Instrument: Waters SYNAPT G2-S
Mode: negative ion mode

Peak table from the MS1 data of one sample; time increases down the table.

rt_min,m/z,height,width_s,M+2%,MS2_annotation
1.65,383.119,2.2e5,16,3,
1.65,181.037,4.8e4,17,-,
1.65,177.010,1.4e4,16,-,
1.65,234.992,4.7e3,16,-,
1.65,219.077,3.2e3,17,-,
1.65,244.997,3.2e3,12,-,
1.65,300.038,1.9e3,25,-,
1.65,539.079,1.9e3,12,-,
1.71,218.997,1.3e5,17,-,
1.71,283.068,2.2e4,20,-,
1.71,379.160,5.6e3,42,-,
1.71,265.092,3.3e3,16,-,
1.71,129.020,2.5e3,17,-,
1.79,218.049,2.4e4,20,-,C8H12NO4S-
1.79,137.025,1.7e4,28,-,
1.79,147.066,1.1e4,13,-,
1.79,264.054,9.6e3,25,-,
1.79,286.037,6.4e3,28,-,
1.79,263.023,4.0e3,28,-,
1.79,202.018,3.8e3,21,-,
1.79,243.135,1.9e3,24,-,
1.85,301.056,2.6e4,17,-,
1.85,245.114,9.8e3,24,-,
1.85,227.997,6.9e3,17,-,
1.85,329.086,6.6e3,20,-,
1.85,128.035,5.8e3,17,-,
1.85,220.064,4.5e3,15,-,
1.85,191.056,4.2e3,12,-,
1.85,124.040,2.1e3,24,-,
1.93,357.082,4.1e4,15,-,
1.93,315.072,9.5e3,24,-,
1.93,278.070,8.1e3,12,-,
1.93,145.062,6.9e3,15,-,
1.93,159.066,5.5e3,24,-,
1.93,131.035,2.6e3,28,-,
1.93,370.114,2.6e3,15,-,
1.93,264.091,2.1e3,15,-,
1.93,391.124,1.8e3,20,-,
1.99,203.002,1.6e5,20,-,
1.99,204.981,9.6e4,12,-,
1.99,125.024,3.1e4,17,-,
1.99,123.045,1.2e4,15,-,
1.99,398.107,5.1e3,20,-,
1.99,249.007,4.8e3,20,-,
1.99,413.108,3.2e3,17,-,
1.99,233.103,2.8e3,33,-,
1.99,275.113,2.0e3,17,-,
1.99,348.113,2.0e3,12,-,
2.04,151.040,8.4e4,15,-,
2.04,194.046,8.1e4,12,-,
2.04,211.061,7.3e4,15,-,
2.04,230.996,6.1e4,25,-,C8H7O6S-
2.04,150.056,2.6e4,12,-,
2.04,246.991,2.4e4,12,-,
2.04,233.012,1.9e4,12,-,
2.04,267.098,1.7e4,20,-,
2.04,137.024,1.4e4,15,-,
2.04,302.135,1.3e4,25,-,
2.04,363.165,9.3e3,20,-,
2.04,258.991,8.5e3,36,-,
2.04,373.077,7.1e3,12,-,
2.04,227.103,7.1e3,20,-,
2.04,167.035,6.7e3,20,-,
2.04,187.061,4.6e3,12,-,
2.04,529.119,3.8e3,29,-,
2.04,429.101,3.2e3,20,-,
2.04,165.019,3.2e3,24,-,
2.04,397.111,2.6e3,37,-,
2.04,291.018,2.4e3,20,-,
2.04,415.123,2.2e3,17,-,
2.04,359.098,2.2e3,33,-,
2.04,292.085,1.9e3,29,-,
2.04,209.044,1.8e3,36,-,
2.04,153.055,1.6e3,20,-,
2.13,109.030,1.2e5,13,-,
2.13,121.030,1.0e5,25,-,
2.13,361.149,3.2e4,17,-,
2.13,337.055,2.5e4,20,-,
2.13,415.160,1.1e4,17,-,
2.13,162.023,1.1e4,17,-,
2.13,305.033,1.1e4,17,-,
2.13,128.035,1.1e4,20,-,
2.13,543.134,5.2e3,20,-,
2.13,291.053,5.2e3,17,-,
2.13,145.050,4.6e3,17,-,
2.13,189.077,3.0e3,20,-,
2.13,385.112,2.3e3,32,-,
2.13,445.206,2.0e3,57,-,
2.13,387.128,1.7e3,52,-,
2.18,261.007,7.2e5,17,-,
2.18,181.050,3.5e4,17,-,
2.18,273.007,2.2e4,17,-,
2.18,247.028,1.8e4,17,-,
2.18,163.040,1.2e4,17,-,
2.18,293.123,1.2e4,20,-,
2.18,230.013,8.5e3,34,-,
2.18,303.144,5.2e3,22,-,
2.18,137.061,5.0e3,17,-,
2.18,304.086,4.2e3,17,-,
2.18,341.086,3.9e3,32,-,
